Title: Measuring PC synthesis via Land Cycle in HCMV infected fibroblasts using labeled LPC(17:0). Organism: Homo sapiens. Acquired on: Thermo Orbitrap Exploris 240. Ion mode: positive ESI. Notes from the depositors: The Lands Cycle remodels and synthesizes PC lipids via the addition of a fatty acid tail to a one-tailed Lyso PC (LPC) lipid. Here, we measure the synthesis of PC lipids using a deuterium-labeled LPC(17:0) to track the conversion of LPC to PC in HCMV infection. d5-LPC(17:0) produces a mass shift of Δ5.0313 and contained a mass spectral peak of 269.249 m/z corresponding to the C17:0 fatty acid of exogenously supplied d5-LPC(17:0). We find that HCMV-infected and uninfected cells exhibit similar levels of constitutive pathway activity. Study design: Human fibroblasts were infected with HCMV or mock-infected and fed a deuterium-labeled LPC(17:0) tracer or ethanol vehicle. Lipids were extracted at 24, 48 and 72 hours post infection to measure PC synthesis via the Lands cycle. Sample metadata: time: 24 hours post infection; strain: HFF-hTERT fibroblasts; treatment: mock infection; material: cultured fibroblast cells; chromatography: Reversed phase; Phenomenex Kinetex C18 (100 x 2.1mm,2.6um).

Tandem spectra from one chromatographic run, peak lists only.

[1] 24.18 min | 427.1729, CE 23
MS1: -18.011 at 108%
427.172 999
103.910 166
422.871 144
177.181 141
237.080 135
57.062 135

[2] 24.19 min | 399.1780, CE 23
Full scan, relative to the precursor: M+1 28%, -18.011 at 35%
399.178 999
170.994 27
125.128 26
97.963 26
59.943 25

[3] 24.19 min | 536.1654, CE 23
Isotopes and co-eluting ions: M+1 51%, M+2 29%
299.062 999
202.066 660
503.109 620
415.039 539
281.052 473
475.998 375
156.038 348
161.073 315

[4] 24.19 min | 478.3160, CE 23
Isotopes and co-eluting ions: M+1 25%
148.611 999
57.144 873
85.237 840
149.701 839
79.382 807
64.051 804
90.146 804
60.417 775

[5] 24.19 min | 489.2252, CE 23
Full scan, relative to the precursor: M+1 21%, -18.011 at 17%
489.225 999
292.128 90
94.971 72
70.094 72
230.997 72
89.910 65

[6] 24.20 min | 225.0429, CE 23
225.043 999
156.513 294
78.583 265
149.700 261
193.379 261
72.112 254
65.159 253
92.622 244

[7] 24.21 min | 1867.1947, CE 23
1380.722 999
819.248 996
177.075 955
252.101 890
491.296 833
709.712 816
196.884 804
986.727 777

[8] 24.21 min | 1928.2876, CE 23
376.297 999
168.612 948
222.136 925
161.074 921
221.374 900
385.395 899
245.836 899
177.685 894
655.026 879
243.479 875
205.674 854
435.356 843
247.049 840
243.805 835

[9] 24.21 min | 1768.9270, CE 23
202.089 999
1425.126 889
395.746 786
566.431 781
409.636 692
186.571 681
491.380 678
208.670 645
378.048 639
432.011 638
164.781 630
194.532 629
166.546 562

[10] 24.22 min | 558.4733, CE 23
439.720 999
401.309 939
86.037 827
426.380 798
162.855 793

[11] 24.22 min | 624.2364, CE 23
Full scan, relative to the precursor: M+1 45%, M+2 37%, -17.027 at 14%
101.898 999
345.302 942
295.104 900
88.978 894
424.111 855
479.382 850
148.929 831
92.979 820

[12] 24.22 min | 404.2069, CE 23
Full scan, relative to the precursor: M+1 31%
354.942 999
88.978 988
200.852 904
211.209 875
74.001 828

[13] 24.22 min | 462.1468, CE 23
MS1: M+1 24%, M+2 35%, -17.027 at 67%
116.325 999
73.524 936
435.389 931
95.566 919
121.687 912
171.662 891
437.486 843
89.700 841
72.659 840
123.116 828
133.248 823
102.739 800
112.180 785

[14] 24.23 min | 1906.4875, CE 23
202.089 999
1773.520 616
732.804 572
251.753 559
1490.323 518
1155.079 517
236.740 503
216.654 489
177.302 451

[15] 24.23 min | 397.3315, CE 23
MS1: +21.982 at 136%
397.330 999
191.913 348
74.095 348
367.391 326
295.727 320
371.399 320
299.804 310
224.866 298
320.034 292

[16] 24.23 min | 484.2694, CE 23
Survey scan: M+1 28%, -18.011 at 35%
484.274 999
202.089 986
382.946 658
211.114 590
305.955 581
98.026 569
142.880 537

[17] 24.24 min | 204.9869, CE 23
204.987 999
88.978 120
48.962 111

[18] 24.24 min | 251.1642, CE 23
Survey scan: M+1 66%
251.165 999
60.000 368
61.033 362
85.864 342
178.144 340
89.882 340

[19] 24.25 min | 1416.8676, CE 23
202.089 999
1295.104 753
1338.954 623
147.144 621
796.397 616
1021.587 556
1081.491 555
756.979 526

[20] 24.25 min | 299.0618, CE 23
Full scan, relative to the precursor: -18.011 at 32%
225.127 999
259.847 907
299.060 837

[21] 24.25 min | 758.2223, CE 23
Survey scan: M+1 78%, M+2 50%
299.062 999
429.089 627
503.107 546
415.037 436
355.069 401
359.028 399
281.051 332
239.096 213
225.043 118
149.045 99
221.084 96
341.018 90
202.089 85
167.056 82

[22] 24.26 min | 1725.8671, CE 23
955.359 999
990.685 979
497.503 955
1110.482 875

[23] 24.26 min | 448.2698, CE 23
219.145 999
128.145 961
81.920 938
73.042 913
161.090 877

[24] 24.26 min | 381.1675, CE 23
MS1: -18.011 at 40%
381.168 999
202.089 130
265.229 75
194.813 72
55.954 68
232.862 66
196.913 64
192.236 62
51.908 61

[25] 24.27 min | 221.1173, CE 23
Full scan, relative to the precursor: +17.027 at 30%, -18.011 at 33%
221.117 999
90.977 368
107.006 53
55.004 49

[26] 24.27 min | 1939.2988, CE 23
202.935 999
298.419 896
308.468 881
810.429 858

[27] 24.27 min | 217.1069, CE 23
217.107 999
155.071 304
85.916 216
135.180 190
58.051 171

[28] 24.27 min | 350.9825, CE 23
282.905 999
90.977 976
220.934 295
191.830 259
85.077 247
73.884 226

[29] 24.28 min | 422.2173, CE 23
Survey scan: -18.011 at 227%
141.646 999
59.782 982
107.829 939
60.174 907
126.370 896
78.851 879
53.176 876
79.198 827
85.112 822

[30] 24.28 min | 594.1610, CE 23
64.977 999
343.273 954
370.070 932
309.031 896
160.945 819
80.959 806
98.027 788

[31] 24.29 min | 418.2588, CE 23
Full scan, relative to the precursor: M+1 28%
144.654 999
71.756 942
85.623 864
277.316 859
312.577 855
223.140 853
52.330 844
60.429 809
390.028 805
85.581 797
57.801 789
59.367 772
59.295 761

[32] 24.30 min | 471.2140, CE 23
471.213 999
55.965 237
256.946 228
134.897 225
56.892 223
239.161 193
203.248 190

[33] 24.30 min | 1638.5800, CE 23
1231.571 999
220.709 931
424.270 878
476.558 806
187.945 799
823.073 797
392.743 782
339.689 760
266.882 670
393.843 665

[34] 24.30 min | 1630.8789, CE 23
202.089 999
445.246 602
787.780 594
449.151 546
812.347 519
609.800 518
166.187 507
442.941 496
170.552 471
171.451 435

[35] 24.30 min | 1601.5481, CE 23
202.089 999
1577.796 731
724.949 576
1422.343 563
469.078 546
157.920 496
369.138 496
180.523 493
500.839 464
625.170 460
371.548 455

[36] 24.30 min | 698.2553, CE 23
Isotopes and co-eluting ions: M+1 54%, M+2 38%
239.095 999
295.104 546
369.122 444
296.046 317
626.865 310
297.024 299
221.084 297
169.113 280
210.887 279
329.685 277

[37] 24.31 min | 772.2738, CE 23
295.103 999
221.085 939
684.758 871
239.093 857
125.848 713
341.788 711
387.337 636

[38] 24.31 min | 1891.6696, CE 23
722.250 999
435.202 959
1779.616 951
1079.390 937
292.121 898
540.703 898
1629.448 885
379.132 883
946.256 871
1329.141 822
189.891 812

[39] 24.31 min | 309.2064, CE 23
90.332 999
191.604 981
59.223 943
55.123 894
54.561 888
111.538 884
117.838 881
300.364 871
209.562 866
55.125 864
61.420 864
157.351 822
120.494 782
111.125 744

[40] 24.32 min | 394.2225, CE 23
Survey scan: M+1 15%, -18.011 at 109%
202.066 999
200.960 705
117.945 570
102.108 542
147.017 524

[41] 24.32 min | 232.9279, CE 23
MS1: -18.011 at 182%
232.929 999
158.061 963
168.059 868

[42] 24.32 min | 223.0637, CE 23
223.063 999
97.993 174
121.832 165
122.046 149
52.056 146

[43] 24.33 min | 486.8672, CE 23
203.133 999
330.990 988
309.716 950
129.932 942
268.887 917
117.885 892
460.050 847
141.100 830
61.975 799
316.218 788
254.941 737

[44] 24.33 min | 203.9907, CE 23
203.990 999
202.066 295
88.041 205
50.041 203
99.894 159

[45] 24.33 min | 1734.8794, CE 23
436.957 999
1603.562 967
160.501 963
388.734 837
194.605 827
267.960 822
286.071 821
1117.487 812
1289.988 812
526.166 782
975.179 755
218.809 728
336.002 678

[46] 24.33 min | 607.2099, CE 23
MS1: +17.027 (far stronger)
464.442 999
66.070 940
295.290 934
142.913 878
115.141 800
98.970 800
142.921 719

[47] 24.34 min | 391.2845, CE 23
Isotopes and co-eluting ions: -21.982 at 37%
202.066 999
363.879 731
344.053 689
87.982 662
195.900 622

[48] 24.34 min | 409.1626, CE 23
409.163 999
202.066 447
305.695 274
234.741 267
361.790 229

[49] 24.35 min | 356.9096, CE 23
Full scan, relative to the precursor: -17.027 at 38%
98.340 999
214.390 907
55.133 896
96.463 893
92.273 879
287.009 874
68.193 873
87.377 837
185.751 821
315.505 804
112.236 783
141.371 774

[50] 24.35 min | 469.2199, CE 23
469.220 999
342.664 346
99.122 336
132.019 317
116.862 305
212.058 283

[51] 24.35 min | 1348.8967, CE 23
1049.345 999
1159.292 975
217.192 954
564.001 917
449.889 858
510.284 806
339.734 789
145.138 773

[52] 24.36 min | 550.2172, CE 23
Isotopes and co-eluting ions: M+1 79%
300.849 999
235.753 959
77.111 938
363.411 835
168.148 829
321.267 782

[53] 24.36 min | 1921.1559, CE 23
1584.919 999
1621.013 948
236.682 932
527.326 931
436.736 919
666.398 915
163.734 915
1412.770 906
189.548 901
292.592 876
231.088 856
169.666 835
343.087 796
151.973 768

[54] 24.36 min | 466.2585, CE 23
99.220 999
80.659 958
205.266 934
85.935 923
241.249 894
237.249 854
81.512 853
71.161 846
52.437 770

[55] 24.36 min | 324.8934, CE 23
88.978 999
86.962 902
160.806 885
178.218 852
53.062 790
302.137 782

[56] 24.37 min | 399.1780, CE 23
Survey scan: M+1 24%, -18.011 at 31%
399.178 999
75.854 28
54.645 26
126.628 25
61.540 24
110.732 24
354.459 24
136.300 23
309.308 23
51.864 23
164.059 22

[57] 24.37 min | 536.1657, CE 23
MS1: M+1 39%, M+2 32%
299.061 999
415.038 621
281.051 385
167.865 330
70.094 321
66.921 312
401.426 275

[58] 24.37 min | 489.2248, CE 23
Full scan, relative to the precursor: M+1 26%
489.225 999
479.186 92
390.126 89
74.930 82
64.925 80
139.929 70

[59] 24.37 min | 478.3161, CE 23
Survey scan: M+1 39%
157.013 999
195.033 965
435.253 924
57.950 904

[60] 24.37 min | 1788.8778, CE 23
1380.010 999
293.815 936
152.281 880
421.127 861
1164.597 860
206.249 839
232.371 829
225.904 781
488.955 740

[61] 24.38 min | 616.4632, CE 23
202.089 999
326.093 574
71.955 523
603.050 520
276.801 451

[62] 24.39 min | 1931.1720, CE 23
202.089 999
730.953 592
396.165 563
414.297 520

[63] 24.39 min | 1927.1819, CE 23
183.031 999
1152.432 939
278.800 920
214.226 839

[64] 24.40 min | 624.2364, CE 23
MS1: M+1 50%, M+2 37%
295.102 999
378.379 977
215.026 932
260.281 917
233.795 892
192.237 879
435.837 846
263.096 787
117.971 745

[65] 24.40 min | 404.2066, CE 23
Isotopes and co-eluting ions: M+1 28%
210.820 999
64.898 992
95.120 990
235.245 959
53.019 945
103.073 924

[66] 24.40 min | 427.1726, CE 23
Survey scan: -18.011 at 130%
427.174 999
216.161 223
199.160 211
136.088 189
50.014 188
81.050 185
172.832 178
59.905 172
391.028 172
125.028 171
228.268 171

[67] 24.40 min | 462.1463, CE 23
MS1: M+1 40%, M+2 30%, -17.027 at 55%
332.842 999
209.172 981
329.164 810
176.130 773

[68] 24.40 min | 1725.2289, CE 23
750.343 999
1205.377 996
463.348 953
165.337 940
202.121 938
1480.974 890
232.496 856
271.789 823

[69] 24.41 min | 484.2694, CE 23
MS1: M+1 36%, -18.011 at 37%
72.052 999
303.101 967
482.500 943
72.972 875
148.126 847
111.847 796
113.066 728

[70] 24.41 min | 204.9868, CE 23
204.987 999
203.085 524
88.978 279
140.966 125
160.978 111
165.109 103

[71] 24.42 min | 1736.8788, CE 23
863.018 999
1077.623 848
328.159 825
607.921 808
163.030 791
667.867 781
160.175 770

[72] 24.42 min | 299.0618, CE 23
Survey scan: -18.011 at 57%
299.062 999
225.127 557
79.029 556
55.965 546
92.025 525
101.915 493
154.186 456

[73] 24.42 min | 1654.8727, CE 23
602.336 999
1543.823 928
266.393 897
409.554 896
281.318 879
268.385 820
335.069 809
586.641 789
484.085 755

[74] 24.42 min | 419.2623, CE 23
282.904 999
185.037 947
83.047 835
224.238 820

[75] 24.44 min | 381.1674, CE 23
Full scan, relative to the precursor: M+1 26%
381.167 999
89.089 83
169.985 74
68.071 71

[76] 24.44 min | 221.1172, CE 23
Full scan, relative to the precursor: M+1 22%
221.117 999
90.977 334
81.733 68
86.610 60
108.670 58
51.041 58
62.872 56
116.782 56
56.499 52
62.845 52
62.420 50
55.780 49

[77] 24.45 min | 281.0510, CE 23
281.052 999
110.801 618
228.934 521
173.824 517
213.570 488
51.418 487
69.695 426
194.678 409

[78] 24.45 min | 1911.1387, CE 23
1217.353 999
245.415 997
221.329 879
1196.688 851
395.220 838
349.477 819
475.189 814
553.538 796
438.036 791

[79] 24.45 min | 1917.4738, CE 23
495.527 999
724.616 997
203.070 887
266.286 849
193.104 818

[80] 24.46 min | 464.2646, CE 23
202.089 999
76.952 535
341.102 520
73.961 509

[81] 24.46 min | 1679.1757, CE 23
1640.364 999
644.567 860
171.801 833
1486.257 806
393.375 779
489.189 745
281.154 711
168.773 692
215.142 687
171.731 669

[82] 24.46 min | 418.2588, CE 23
350.892 999
122.006 957
78.915 935
88.017 912
179.177 849
205.929 808

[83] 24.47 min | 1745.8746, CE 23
202.089 999
407.934 677
750.472 675
347.253 665
336.898 608
165.069 552

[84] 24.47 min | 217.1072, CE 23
217.107 999
155.070 351
202.089 298
74.000 188
90.098 181
76.953 169
100.903 158
137.879 139

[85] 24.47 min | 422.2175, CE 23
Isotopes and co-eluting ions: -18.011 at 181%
202.066 999
408.796 698
355.386 669
284.075 646
50.019 619

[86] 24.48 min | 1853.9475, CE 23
1758.876 999
394.565 972
974.279 971
357.088 967
1569.691 919
654.780 872
208.722 868
313.386 864
259.661 847
506.795 839
971.154 790
196.694 769

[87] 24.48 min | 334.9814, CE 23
205.023 999
237.296 885
88.978 840
76.052 830
67.965 800
203.071 791
55.995 712

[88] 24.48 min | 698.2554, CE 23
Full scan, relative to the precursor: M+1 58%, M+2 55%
295.103 999
202.089 625
239.095 555
369.121 471
227.126 376
531.958 363
293.265 350
158.949 341
456.335 336
475.666 301
107.941 283
256.932 280

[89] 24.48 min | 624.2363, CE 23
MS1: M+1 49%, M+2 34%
317.786 999
427.996 936
88.090 919
437.944 915
453.946 885
106.086 843
142.825 812
178.995 810

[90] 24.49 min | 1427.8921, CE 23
291.518 999
178.401 919
725.745 906
149.702 883
265.622 863
396.768 862
254.368 854
192.654 839
224.115 838

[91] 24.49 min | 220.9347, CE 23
90.977 999
165.055 333
89.925 231
61.072 195
